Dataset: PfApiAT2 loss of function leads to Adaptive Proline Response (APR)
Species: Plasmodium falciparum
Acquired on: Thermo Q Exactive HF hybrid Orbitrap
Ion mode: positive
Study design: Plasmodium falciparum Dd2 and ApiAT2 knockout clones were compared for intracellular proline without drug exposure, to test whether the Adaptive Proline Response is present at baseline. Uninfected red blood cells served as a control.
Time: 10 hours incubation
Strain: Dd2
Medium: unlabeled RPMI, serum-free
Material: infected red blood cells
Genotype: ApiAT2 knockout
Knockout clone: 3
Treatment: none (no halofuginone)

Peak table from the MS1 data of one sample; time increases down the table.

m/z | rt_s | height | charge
275.876 | 465 | 3.1e5 | 1
546.727 | 465 | 2.4e5 | -
207.998 | 465 | 1.6e6 | 1
102.055 | 465 | 1.1e6 | -
626.691 | 465 | 4.0e5 | -
124.929 | 465 | 2.8e5 | -
313.941 | 465 | 2.5e5 | -
195.977 | 466 | 1.3e6 | 1
510.783 | 466 | 4.1e5 | -
562.326 | 466 | 4.1e5 | -
476.250 | 466 | 2.5e5 | 1
120.066 | 467 | 8.5e5 | 1
123.055 | 468 | 4.2e5 | -
253.094 | 468 | 4.1e5 | -
180.003 | 468 | 2.9e5 | -
106.050 | 468 | 6.7e5 | -
466.329 | 468 | 3.0e5 | 1
181.961 | 469 | 1.3e6 | 1
102.128 | 469 | 8.1e5 | -
504.285 | 469 | 5.5e5 | 1
83.060 | 469 | 5.0e5 | 1
123.056 | 469 | 1.1e6 | -
106.050 | 469 | 9.8e5 | 1
264.865 | 469 | 3.2e5 | -
186.229 | 469 | 3.0e5 | -
150.112 | 469 | 1.1e6 | -
165.988 | 469 | 5.1e5 | -
124.087 | 470 | 5.8e5 | -
188.068 | 470 | 6.4e5 | -
212.843 | 470 | 3.3e5 | -
150.112 | 471 | 1.6e6 | 1
214.100 | 471 | 2.6e5 | -
235.092 | 471 | 4.0e5 | 1
196.868 | 471 | 4.0e5 | -
144.982 | 471 | 1.4e6 | 1
548.348 | 471 | 5.9e5 | -
293.053 | 471 | 4.3e5 | 1
180.894 | 471 | 2.5e5 | -
242.925 | 471 | 4.4e5 | -
172.094 | 471 | 2.7e5 | -
164.128 | 472 | 9.9e5 | 1
510.392 | 472 | 5.1e5 | 1
534.296 | 472 | 5.7e5 | 1
496.339 | 472 | 3.7e5 | 1
102.128 | 472 | 9.6e5 | -
175.108 | 473 | 2.8e6 | 1
180.904 | 473 | 1.1e6 | -
142.948 | 473 | 1.1e6 | -
72.081 | 473 | 5.7e5 | -
90.977 | 473 | 5.1e5 | -
235.045 | 473 | 2.9e5 | -
197.090 | 473 | 2.7e5 | -
261.182 | 473 | 2.4e5 | 1
246.170 | 473 | 2.6e6 | 1
284.125 | 473 | 3.2e5 | -
222.046 | 474 | 4.9e5 | 1
186.213 | 474 | 4.5e5 | -
199.101 | 474 | 3.1e5 | -
200.085 | 474 | 1.5e6 | -
184.090 | 475 | 1.6e6 | 1
142.948 | 475 | 1.1e6 | -
124.087 | 475 | 7.2e5 | -
546.332 | 475 | 5.7e5 | 1
288.289 | 475 | 2.4e5 | -
386.026 | 475 | 1.0e6 | 1
349.074 | 475 | 8.2e5 | 1
83.060 | 475 | 5.7e5 | -
90.977 | 475 | 4.8e5 | -
131.162 | 475 | 4.7e5 | -
201.088 | 475 | 3.8e5 | -
508.376 | 475 | 3.7e5 | -
518.301 | 475 | 2.6e5 | 1
120.102 | 476 | 5.0e5 | -
370.052 | 476 | 1.5e6 | 1
142.948 | 476 | 1.1e6 | -
164.930 | 476 | 4.5e5 | -
408.008 | 476 | 4.4e5 | -
186.213 | 476 | 4.1e5 | -
165.967 | 476 | 3.9e5 | -
294.037 | 476 | 3.7e5 | 1
392.034 | 476 | 3.6e5 | 1
163.133 | 476 | 1.3e6 | -
534.332 | 476 | 3.0e5 | 1
90.055 | 476 | 1.4e6 | -
84.911 | 476 | 5.2e5 | -
186.230 | 476 | 3.2e5 | -
149.993 | 476 | 2.6e5 | -
90.091 | 477 | 4.9e5 | -
214.081 | 477 | 3.2e5 | -
134.019 | 477 | 3.0e5 | -
90.091 | 478 | 7.2e5 | -
410.410 | 478 | 4.2e5 | 1
186.230 | 478 | 4.0e5 | -
84.911 | 478 | 6.6e5 | -
316.021 | 478 | 3.4e5 | -
214.100 | 478 | 3.0e5 | -
390.010 | 478 | 3.2e5 | -
374.036 | 479 | 3.5e5 | -
520.316 | 479 | 1.3e6 | 1
482.360 | 479 | 1.1e6 | 1
179.048 | 479 | 9.9e5 | -
368.028 | 479 | 8.2e5 | 1
317.015 | 479 | 5.9e5 | 1
504.342 | 479 | 4.3e5 | 1
187.218 | 479 | 2.7e5 | -
195.080 | 479 | 2.5e5 | -
352.054 | 479 | 1.1e6 | 1
147.076 | 479 | 4.7e5 | -
90.977 | 479 | 4.1e5 | -
233.035 | 479 | 3.3e5 | -
348.044 | 479 | 3.2e5 | -
380.148 | 480 | 6.2e5 | -
233.059 | 480 | 2.9e5 | -
72.081 | 480 | 2.5e5 | -
590.153 | 480 | 2.4e5 | -
90.091 | 480 | 1.7e6 | 1
378.132 | 480 | 6.6e5 | 1
327.129 | 480 | 4.2e5 | -
316.072 | 480 | 3.7e5 | -
347.050 | 480 | 3.1e5 | -
332.068 | 480 | 2.7e5 | -
215.089 | 481 | 2.4e5 | -
130.086 | 481 | 1.3e6 | -
384.394 | 481 | 5.4e5 | 1
568.171 | 481 | 4.9e5 | -
575.097 | 481 | 3.0e5 | -
374.155 | 481 | 1.3e6 | 1
300.047 | 481 | 5.4e5 | -
553.116 | 481 | 4.2e5 | -
248.169 | 481 | 2.5e5 | -
299.157 | 482 | 1.1e6 | -
546.189 | 482 | 9.4e5 | 1
300.150 | 482 | 4.4e5 | -
323.009 | 482 | 4.2e5 | -
161.092 | 482 | 2.8e5 | -
302.114 | 482 | 5.3e5 | -
86.060 | 482 | 3.2e5 | -
186.230 | 482 | 2.8e5 | -
537.142 | 482 | 2.5e6 | 1
775.239 | 482 | 1.2e6 | -
518.160 | 482 | 6.1e5 | -
612.252 | 482 | 5.2e5 | -
99.091 | 482 | 4.9e5 | -
281.055 | 482 | 4.9e5 | -
797.221 | 482 | 4.5e5 | -
636.333 | 482 | 3.7e5 | -
370.163 | 483 | 1.1e6 | -
131.118 | 483 | 3.9e5 | -
215.089 | 483 | 3.2e5 | -
777.237 | 483 | 2.4e5 | -
753.257 | 484 | 1.6e6 | 1
284.163 | 484 | 1.2e6 | -
277.045 | 484 | 9.3e5 | -
177.087 | 484 | 8.5e5 | -
715.302 | 484 | 7.4e5 | -
99.091 | 484 | 6.2e5 | -
238.687 | 484 | 4.7e5 | -
152.036 | 484 | 4.3e5 | -
242.113 | 484 | 3.7e5 | -
586.169 | 484 | 3.2e5 | -
759.265 | 484 | 2.3e6 | 1
239.529 | 484 | 4.3e5 | -
81.919 | 484 | 4.1e5 | -
509.273 | 484 | 2.9e5 | -
199.069 | 484 | 2.5e5 | -
468.344 | 484 | 2.7e5 | -
277.049 | 484 | 7.3e5 | -
99.091 | 484 | 5.2e5 | -
371.158 | 484 | 4.8e5 | -
776.241 | 484 | 3.8e5 | -
283.143 | 484 | 2.6e5 | -
76.039 | 485 | 8.6e5 | -
351.056 | 485 | 3.1e5 | -
84.081 | 485 | 1.4e6 | -
781.247 | 485 | 5.5e5 | -
483.212 | 485 | 4.6e5 | -
214.079 | 485 | 3.1e5 | -
469.196 | 485 | 5.4e5 | -
130.050 | 486 | 6.5e5 | -
116.034 | 486 | 4.4e5 | -
155.042 | 486 | 1.6e6 | -
559.123 | 486 | 1.1e6 | -
263.092 | 486 | 7.2e5 | -
300.150 | 486 | 5.7e5 | -
87.055 | 486 | 5.4e5 | -
106.086 | 486 | 5.2e5 | -
277.077 | 486 | 5.0e5 | -
207.097 | 486 | 3.0e5 | -
543.151 | 486 | 1.4e6 | 1
134.117 | 486 | 1.2e6 | -
272.160 | 486 | 4.6e5 | -
320.135 | 486 | 3.4e5 | -
214.099 | 486 | 2.6e5 | -
575.097 | 486 | 3.7e5 | -
216.095 | 486 | 2.7e5 | -
343.160 | 487 | 3.4e5 | -
124.087 | 487 | 9.2e5 | -
158.922 | 487 | 2.8e5 | -
232.129 | 487 | 2.5e5 | -
450.104 | 487 | 2.4e5 | -
